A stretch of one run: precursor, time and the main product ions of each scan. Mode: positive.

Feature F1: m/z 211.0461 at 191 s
211.0465 100
86.0561 10
138.0642 9
183.0591 7
154.0029 5
155.0816 5
98.0152 3
87.0567 3
157.9607 2
181.0200 2
114.0233 2
114.0377 2
164.0270 2
140.0779 1
127.0275 1
86.0197 1
97.0137 1
99.0162 1
167.0735 1
136.9938 1
153.9784 1
165.9234 1
186.0022 1
96.0045 1
185.0880 1
193.0454 1
181.9957 1
114.0027 1

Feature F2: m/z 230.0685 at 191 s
132.0397 100
86.0550 90
99.0326 28
184.0842 11
181.0114 8
230.0667 7
87.0618 6
133.0428 5
132.0845 3
100.0343 3
85.0278 2
224.9713 2
185.0239 2

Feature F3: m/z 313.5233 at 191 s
273.0081 100
116.0158 76
177.9796 67
300.9902 53
86.0549 28
205.9621 28
267.0304 12
164.9927 12
183.0631 12
200.0660 11
159.9780 11
205.9972 10
274.0089 9
201.0284 9
187.9552 8
117.0208 8
143.0056 8
301.9850 7
198.0606 7
184.0272 7
219.9991 7
153.9967 7
107.0397 6
189.9638 6
185.9921 6
187.9912 6
152.0135 6
168.0091 6

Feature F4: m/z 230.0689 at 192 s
132.0408 100
86.0560 67
99.0330 17
181.0120 17
133.0437 12
184.0856 6
93.0236 3
88.0508 2
83.0485 2

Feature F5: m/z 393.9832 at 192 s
393.9882 100
333.9900 60
315.9865 48
207.0180 47
303.9927 44
116.0157 33
151.0434 28
375.9880 28
392.0461 28
156.0092 27
154.9968 26
291.9899 26
167.9999 23
102.9905 23
249.0777 22
198.9597 20
91.0093 19
229.0477 18
329.9931 18
246.0169 17
390.0487 16
186.0062 16
132.0380 15
351.0242 14
215.0139 14
304.9915 14
148.0074 12
167.0373 12

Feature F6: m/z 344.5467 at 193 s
249.0457 100
221.0635 37
153.0315 32
209.0490 22
244.0203 18
250.0479 18
151.0558 13
226.9948 13
193.0790 11
84.0075 10
129.9905 9
222.0675 9
147.0054 8
120.0247 6
84.0400 5
163.0072 5
227.9975 5
229.0482 5
234.0404 5
157.0172 5
138.0180 4
198.0022 4
223.0562 4
305.0099 4
110.0285 4
137.0475 4
159.0063 4
326.0101 4

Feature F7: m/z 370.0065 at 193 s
370.0068 100
224.9979 50
252.9806 22
157.9861 10
130.0079 9
226.0017 7
168.9971 7
182.0008 7
142.0005 7
179.9966 5
241.0476 5
197.0159 5
207.0146 4
207.9791 4
156.0077 4
132.0174 3
183.0075 3
86.0575 3
206.9973 3
168.0023 3
167.0017 3
324.0186 3
181.0005 3
270.9842 3
196.0074 2
205.9953 2
306.0239 2
238.9920 2

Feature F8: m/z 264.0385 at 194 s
120.0247 100
166.0095 96
99.0337 13
167.0123 10
121.0270 8
218.0568 4
264.0423 4
103.0064 3

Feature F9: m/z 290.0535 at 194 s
290.0533 100
248.0263 44
249.0277 12
167.9752 11
203.9825 10
148.0176 9
288.0366 9
116.0165 7
204.9902 6
175.9993 4
177.9794 4
251.0402 4
247.0378 3
173.0001 3
200.0295 3
205.9952 3
247.0205 3
110.0241 3
141.0349 3
242.0435 2
266.9801 2
176.9897 2
98.0158 2
164.0028 2
169.0038 2
98.0503 2
149.9957 2
83.0207 2

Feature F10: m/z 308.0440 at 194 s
202.9327 100
181.9965 93
260.8966 81
136.0132 65
219.8869 43
164.9780 35
137.0147 22
127.0537 18
86.9462 16
141.9118 16
122.9855 14
221.8850 13
204.9267 12
228.9346 11
174.9494 9
183.0037 9
165.0599 8
289.0223 8
221.9210 8
261.8950 8
118.9917 7
119.9897 7
209.0511 7
97.9609 7
160.9427 7
109.0114 7
173.9844 6
204.9566 6

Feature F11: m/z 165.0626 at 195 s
138.0636 100
120.0256 96
111.0646 94
82.0265 80
96.0346 33
147.0256 26
112.0687 25
95.0401 21
156.0664 20
149.0382 18
125.0137 16
150.0141 14
122.0293 14
155.9554 12
132.0083 12
109.0397 12
165.0646 12
137.0459 11
97.0554 11
141.0024 10
135.0252 9
83.0317 8
84.0412 8
139.0564 8
103.0074 8
115.0381 8
118.0109 8
118.0261 8

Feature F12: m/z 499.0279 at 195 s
229.0489 100
244.0234 72
343.0034 68
180.0178 67
182.0334 53
370.9912 41
315.0298 35
344.0137 30
245.0293 29
272.0107 29
243.9851 25
120.0297 25
116.0184 24
183.9891 22
467.9990 22
86.0554 20
154.0487 19
184.9823 18
165.0291 18
209.0271 17
181.0473 17
196.9799 16
130.0038 15
316.0382 15
132.9981 15
174.0148 15
185.0801 15
171.9934 15

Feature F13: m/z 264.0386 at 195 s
166.0103 100
120.0243 84
99.0336 11
121.0276 11
167.0140 10
148.9921 4
218.0553 3
219.0546 2

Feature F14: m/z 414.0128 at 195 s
414.0105 100
386.0341 42
187.9834 40
182.0333 37
368.0327 30
130.0060 29
168.9974 27
169.9832 20
298.9885 20
214.9845 18
340.0414 16
136.0485 15
167.9994 13
144.0127 11
112.0121 11
116.0157 11
172.0528 11
285.0301 9
183.0065 9
227.0328 9
342.0651 8
183.0324 8
80.0101 8
84.0405 7
387.0458 7
143.9771 7
237.0131 7
387.0306 7

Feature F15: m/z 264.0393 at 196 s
166.0097 100
120.0238 70
99.0339 14
218.0568 6
261.9976 4
167.9983 4
158.9841 3
81.0321 3
103.0089 3
167.0068 3
189.9748 3
201.9948 3
243.9934 3
84.0042 3
98.9801 3
238.9969 3
86.0609 2
104.0009 2
222.0175 2
91.0102 2
121.0120 2
145.9931 2
146.9828 2
191.9460 2
253.9962 2
130.9850 2
192.9435 2
207.0059 2

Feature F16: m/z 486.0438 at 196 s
229.0502 100
154.0512 96
187.9856 90
345.0233 44
145.9931 37
383.0551 36
118.0091 30
144.0133 26
399.0240 26
222.9806 25
214.9840 24
317.0368 24
121.0308 22
182.0326 21
86.0550 19
311.9933 18
127.0283 17
130.0043 17
168.9985 16
117.0181 16
296.9995 16
128.0101 15
370.9811 15
271.9890 15
484.0135 15
143.0002 13
244.0130 13
195.9951 13

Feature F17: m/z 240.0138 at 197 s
198.0218 100
152.0370 15
199.0261 13
95.9997 12
240.0108 5
141.9864 3

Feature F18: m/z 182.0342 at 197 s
182.0348 100
80.0119 34
94.0203 21
153.0684 20
155.0504 14
136.0454 13
125.9938 8
74.9125 7
110.9887 7
134.0206 6
81.0302 6
137.0592 6
164.0058 6
137.0093 6
121.0174 5
145.9920 5
163.0168 5
127.0000 5
95.0283 5
86.0568 5
111.0454 5
139.9944 5
170.8974 5
85.0348 5
138.0394 5
165.0537 5
167.0354 5
136.0056 4

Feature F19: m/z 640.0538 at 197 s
287.0188 100
326.0583 83
191.9892 67
412.0097 57
219.9718 53
211.0485 48
183.0655 47
315.0013 44
360.0289 33
288.0211 19
173.9863 17
263.0186 15
201.9689 15
327.0604 12
525.0428 12
154.0525 11
361.0292 11
413.0119 11
192.9908 9
116.0159 9
220.9721 9
229.0491 9
316.0041 8
182.0354 6
146.0032 6
526.0333 5
212.0493 5
281.0574 5

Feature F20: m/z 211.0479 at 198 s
211.0483 100
86.0568 13
154.0034 4
183.0664 4
114.0381 3
98.0137 3
155.0840 2
138.0635 2
141.0005 2
155.0115 1
166.0445 1
127.0296 1
184.0675 1
96.0369 1
84.9127 1
184.9873 1
140.0816 1
185.9627 1
195.0320 1
186.9789 1
188.9187 1
123.0360 1
151.0469 1
139.0651 1
191.9708 1
99.0174 1
122.9205 1
165.0667 1

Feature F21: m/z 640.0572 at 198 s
287.0204 100
360.0276 73
191.9894 69
326.0588 66
219.9714 53
315.0019 51
412.0103 49
211.0462 45
183.0647 39
263.0205 20
116.0175 16
413.0116 16
361.0298 16
327.0615 15
154.0512 14
525.0403 13
288.0223 12
201.9693 12
229.0506 12
173.9867 11
212.0491 9
316.0028 9
182.0354 8
192.9911 8
281.0598 7
146.0040 6
526.0443 5
640.0651 5

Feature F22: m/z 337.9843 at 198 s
319.9810 100
273.9967 32
337.9874 27
130.0049 24
320.9832 21
259.9862 20
143.9769 12
304.9587 11
275.0030 9
145.9919 9
130.9890 8
222.0249 7
127.9916 7
131.9858 7
246.0170 7
131.0101 7
257.9634 6
242.9964 6
123.9783 6
321.9936 6
115.0003 6
216.9855 5
169.9831 5
268.0050 5
141.9965 5
144.0150 4
143.0505 4
145.9735 4

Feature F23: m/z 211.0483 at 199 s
211.0480 100
86.0564 24
98.0141 4
114.0392 4
192.9882 3
183.0626 3
168.9989 2
138.0655 2
125.0088 1
154.0007 1
166.0478 1
166.9899 1
155.0067 1
155.0839 1
110.0232 1
165.9952 1
82.0262 1
126.0201 1
86.0278 1
97.0172 1
170.0096 1
143.9370 1
112.9832 1
131.9144 1
137.9920 1
140.9335 1
148.9814 1
139.0663 1

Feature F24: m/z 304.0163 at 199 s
229.9756 100
286.0101 36
230.9793 16
304.0171 15
258.0409 14
156.0051 8
153.0256 8
130.0063 8
234.0401 8
188.0616 8
132.0199 7
143.0068 6
120.0288 6
138.0683 6
119.0192 6
170.9875 6
287.0213 6
186.0078 6
117.0035 5
209.0681 5
183.9922 5
249.0434 5
187.9819 5
129.0171 5
145.0198 5
187.0150 4
302.0355 4
143.9788 4

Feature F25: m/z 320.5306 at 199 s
287.0218 100
191.9899 96
116.0147 71
219.9713 55
315.0025 38
288.0206 26
117.0237 23
119.0045 20
154.0561 18
316.0019 16
229.9938 16
160.9903 14
152.0137 14
286.0141 13
146.9874 13
155.0075 13
274.9786 12
244.9916 12
293.0093 11
178.9782 11
143.9802 10
176.0497 10
123.0003 10
220.0478 10
227.9866 10
274.0031 10
275.0045 10
153.9609 10

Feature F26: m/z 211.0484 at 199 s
211.0478 100
86.0563 11
98.0147 5
183.0671 4
154.0024 4
138.0638 4
169.0005 2
114.0377 2
192.9831 1
155.0868 1
182.9694 1
126.9999 1
125.0145 1
191.9824 1
115.0039 1
167.9967 1
184.0292 1
123.9909 1
125.9940 1
139.0657 1
153.0546 1

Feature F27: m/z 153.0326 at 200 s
153.0322 100
135.0284 26
123.0320 18
110.0125 14
139.9725 8
133.9990 7
108.0218 6
109.0243 6
109.0512 6
138.0175 6
113.9862 5
123.9816 5
125.0182 5
110.0332 4
80.0082 4
136.0408 4

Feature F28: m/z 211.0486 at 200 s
211.0479 100
86.0561 13
154.0023 8
98.0122 6
183.0610 4
155.0841 3
184.0675 3
138.0507 2
155.0027 1
156.0075 1
168.0621 1
194.0266 1
157.9524 1
166.0490 1
84.9213 1
165.0685 1
99.0455 1
140.0772 1
165.9829 1
138.0728 1
153.0026 1
116.0359 1
126.0699 1
135.0274 1
99.0211 1
193.0082 1
209.0271 1
137.0109 1

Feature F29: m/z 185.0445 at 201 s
130.0068 100
127.9919 6
185.0415 6
123.0639 6
116.9882 6
168.0243 5
131.0083 5
143.8873 5
141.9998 5
114.9025 4
125.0201 4
127.0290 4
160.9948 4
168.9926 4
158.1261 3
132.9709 3

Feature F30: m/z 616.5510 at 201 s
279.0449 100
180.0198 65
344.0278 63
251.0614 50
307.0272 27
227.0011 26
280.0458 23
86.0569 20
199.0165 16
404.0318 16
181.0174 15
84.0041 13
247.0187 11
182.0340 11
120.0266 11
217.0341 11
229.0529 11
223.0756 10
445.0461 10
244.0203 9
345.0275 9
101.0238 8
230.0110 7
162.0210 7
272.9973 7
252.0663 7
208.9999 6
244.9930 6

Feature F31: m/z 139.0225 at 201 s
139.0231 100
121.0180 30
108.0163 14
96.0207 3
120.0261 3
108.0785 3
111.0380 2

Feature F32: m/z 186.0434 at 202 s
130.0059 100
186.0462 22
86.0537 13
131.0085 10
117.9243 9
173.0011 8
140.9099 7
149.0753 7
158.0658 7
130.9895 7
140.0461 7
144.0191 6
160.9987 6
143.0037 6
161.8964 6
173.2258 6
164.9701 6
175.0017 6
161.9279 5
111.9820 5
125.9311 5
137.0089 5
93.9844 4

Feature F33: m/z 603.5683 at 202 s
344.0260 100
230.0093 61
154.0529 45
583.0621 45
136.0133 37
227.0013 26
182.0350 20
281.0595 19
345.0286 18
120.0256 18
455.0607 16
86.0567 15
217.0370 14
342.0251 14
101.0250 13
253.0780 13
584.0646 13
199.0162 12
365.0516 12
245.0168 12
155.0121 12
195.0244 11
337.0727 10
84.0056 9
472.0343 9
594.0610 8
229.0175 8
183.0662 8

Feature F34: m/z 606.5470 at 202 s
344.0266 100
230.0098 90
136.0133 59
154.0527 57
226.9998 38
583.0582 38
365.0539 31
281.0584 25
182.0356 24
217.0354 23
345.0299 22
455.0625 21
86.0565 21
120.0258 20
199.0175 18
245.0173 18
342.0246 15
253.0765 15
337.0725 15
229.0141 13
155.0127 12
584.0663 12
368.0612 11
231.0132 11
472.0289 10
594.0577 9
167.0429 9
155.0558 8

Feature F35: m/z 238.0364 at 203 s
178.0419 100
238.0349 97
148.0091 24
136.0500 23
94.0176 11
82.0297 8
179.0428 8
109.0139 7
123.0113 6
219.0370 6
137.0321 6
165.0726 5
222.9284 5
108.0302 5
150.0584 5
172.8994 5
219.0126 5
119.0346 5
177.0802 5
126.9918 4
205.0125 4
133.0334 4
193.9892 4
111.0577 4
185.9937 4
176.0125 4
223.0017 4
166.0100 3

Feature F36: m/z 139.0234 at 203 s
139.0226 100
121.0192 53
109.0244 15
108.0182 9
110.0271 8
96.0236 7
111.0420 5

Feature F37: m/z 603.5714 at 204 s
344.0262 100
583.0572 46
154.0532 44
182.0354 29
230.0115 24
227.0009 23
86.0562 22
455.0618 19
120.0258 18
281.0596 18
345.0340 17
217.0347 16
136.0138 15
253.0748 13
342.0271 12
584.0637 11
84.0061 9
199.0192 9
155.0125 7
183.0340 7
118.0318 7
229.0188 7
456.0608 7
245.0237 6
155.0559 5
251.0619 5
125.9976 5
432.0671 5

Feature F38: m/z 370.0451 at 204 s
273.0127 100
177.9810 70
205.9628 53
229.0527 53
300.9949 46
159.9782 19
274.0141 18
86.0563 13
183.0656 11
178.9855 10
187.9605 8
206.9679 7
230.0570 7
211.0504 6
302.0022 4
242.0306 4
255.0108 4
275.0193 4
117.9837 3
131.9965 3
216.9737 3
228.0365 3
207.9683 2
118.0024 2
184.0659 2

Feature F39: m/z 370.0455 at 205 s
273.0125 100
229.0510 74
300.9946 73
177.9804 46
205.9639 38
183.0668 19
274.0145 15
86.0569 14
301.9971 12
211.0513 10
230.0547 10
159.9792 8
187.9594 7
242.0314 6
206.9669 5
178.9816 5
132.0417 3
184.0695 3
131.9973 3
302.9994 2
204.9809 2

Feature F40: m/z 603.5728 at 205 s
230.0109 100
344.0258 58
154.0535 56
342.0239 48
583.0624 47
116.0210 31
365.0557 31
226.9994 28
245.0155 25
86.0552 24
455.0732 22
229.0548 21
144.0180 20
120.0285 18
102.0084 17
281.0570 17
253.0784 14
345.0264 13
155.0096 13
584.0581 12
252.0212 12
468.0166 11
601.0035 11
183.0374 11
217.0412 11
259.0084 11
169.0474 11
337.0773 11

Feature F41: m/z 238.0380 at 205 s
238.0367 100
178.0419 71
136.0496 13
179.0446 10
148.0036 9
197.0312 5
95.0312 3
166.9078 3
125.9955 3
96.0365 3
166.9875 3
119.0324 3
159.9794 3
98.9303 3
135.0480 2
220.0223 2
121.0234 2
149.0133 2
180.0387 2
142.9956 2
198.0284 2
229.9374 2
91.0021 2
97.0192 2
109.0160 2
137.0495 2
207.0513 2
211.0490 2

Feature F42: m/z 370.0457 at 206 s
273.0117 100
300.9955 94
229.0514 87
177.9812 52
205.9636 40
183.0674 21
86.0569 20
274.0163 16
301.9991 13
187.9592 10
211.0488 9
159.9781 9
230.0568 7
132.0406 7
206.9664 6
178.9880 4
242.0302 4
87.0601 4
255.0089 3
212.0521 3
183.9903 2
186.0163 2
188.9623 2
302.9997 2
269.0134 2

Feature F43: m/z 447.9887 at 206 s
187.9858 100
145.9935 43
447.9855 41
144.0174 21
420.0049 17
118.0119 14
319.0042 14
316.9690 12
168.9983 9
170.0186 9
273.0188 9
156.0100 8
169.9895 8
130.0054 7
86.0575 7
183.0136 6
211.0265 6
273.9981 6
306.9984 6
178.0017 5
211.0529 5
129.0130 5
168.0009 5
155.0056 5
182.0083 5
132.0241 5
141.9960 5
319.9975 5

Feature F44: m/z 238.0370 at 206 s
238.0359 100
178.0434 24
136.0516 17
229.0206 8
114.0474 7
150.0595 7
203.9886 7
125.9967 6
179.0604 6
148.0131 6
163.0031 6
109.0528 6
123.0369 6
191.9745 6
193.0804 6
85.0653 5
130.0053 5
144.0160 5
162.0219 5
165.0639 5
134.0031 5
209.0775 5
223.0374 4
152.9971 4
185.0489 4
81.0310 4
207.9477 4
198.0235 4

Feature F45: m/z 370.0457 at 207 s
273.0142 100
229.0509 96
300.9958 88
205.9636 46
177.9809 42
274.0174 21
301.9986 21
86.0575 20
269.0147 18
211.0505 15
183.0694 13
132.0436 12
159.9780 12
230.0566 10
257.0108 9
368.0365 6
212.0543 6
131.0174 5
255.0074 5
178.9703 5
291.0104 4
320.9425 4
139.9951 4
138.9721 4
143.9844 4
212.0011 4
233.8911 4
243.9113 4

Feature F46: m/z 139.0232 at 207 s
139.0233 100
121.0189 23
109.0272 14
111.0040 6
122.0247 5
115.9537 4
114.9974 4

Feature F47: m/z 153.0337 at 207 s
153.0342 100
135.0294 25
123.0346 25
149.9834 7
112.0584 7
126.0174 6
111.0126 6
127.0179 6
125.0138 5
138.0197 4
109.0210 4
113.9098 4
134.9976 4
94.9957 4
128.9710 3

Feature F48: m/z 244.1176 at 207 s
198.1315 100
244.1177 17
120.0249 12
201.0505 10
154.0033 8
98.0143 6
199.1411 5
113.0070 5
132.0423 5
145.0074 4
84.0377 4
126.9807 4
86.0599 4
169.0024 4
171.9853 4
125.0171 4
91.0156 3
134.0456 3
141.9856 3
152.9982 3
83.0478 3
106.0179 3
154.9935 3
189.0332 3
130.9888 3
199.0355 3
214.0108 3
96.9995 2

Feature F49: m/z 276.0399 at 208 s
149.9899 100
274.1556 62
228.0576 55
104.0065 38
132.9688 24
146.0265 13
110.0493 13
216.0439 11
205.9923 11
258.0420 10
152.0768 9
221.0310 9
128.9970 9
254.0020 9
206.9961 9
97.0592 8
230.0600 8
196.0025 8
200.9560 7
127.0619 7
155.0699 7
158.9983 7
171.9522 6
175.0028 6
222.9320 6
238.9630 6
171.0007 6
106.0384 6

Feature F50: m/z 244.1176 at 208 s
198.1358 100
120.0271 36
98.0157 26
201.0510 23
199.1364 21
145.0099 19
137.0117 14
217.0284 12
169.9955 11
221.9579 10
176.9118 9
225.9279 9
93.0141 9
197.0336 9
218.9962 9
216.9678 9
86.0566 8
199.1014 8
114.0098 8
133.0165 8
170.0221 8
188.9861 8
155.0060 7
158.8725 7
159.1321 7
161.9350 7
191.9180 7
131.0009 6

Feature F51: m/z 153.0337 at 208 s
153.0336 100
135.0283 23
97.9466 22
123.0367 15
122.0236 15
120.0150 9
99.0324 8
109.0261 7
133.9847 7
90.9038 7
113.9120 7
98.0048 6
122.9856 6
139.0002 6
84.9878 5
124.0094 5
136.8647 5
138.9504 4

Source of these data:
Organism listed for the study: Escherichia coli
Instrument: maXis 4G
Preparation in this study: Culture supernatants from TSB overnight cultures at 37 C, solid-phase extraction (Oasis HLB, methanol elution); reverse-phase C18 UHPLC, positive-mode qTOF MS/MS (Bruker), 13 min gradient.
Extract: solid-phase extraction, methanol eluate
Material: culture supernatant
Medium: tryptic soy broth
Data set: AMG Bloom Attack
Keywords: bacteria, cultures, bloom
MassIVE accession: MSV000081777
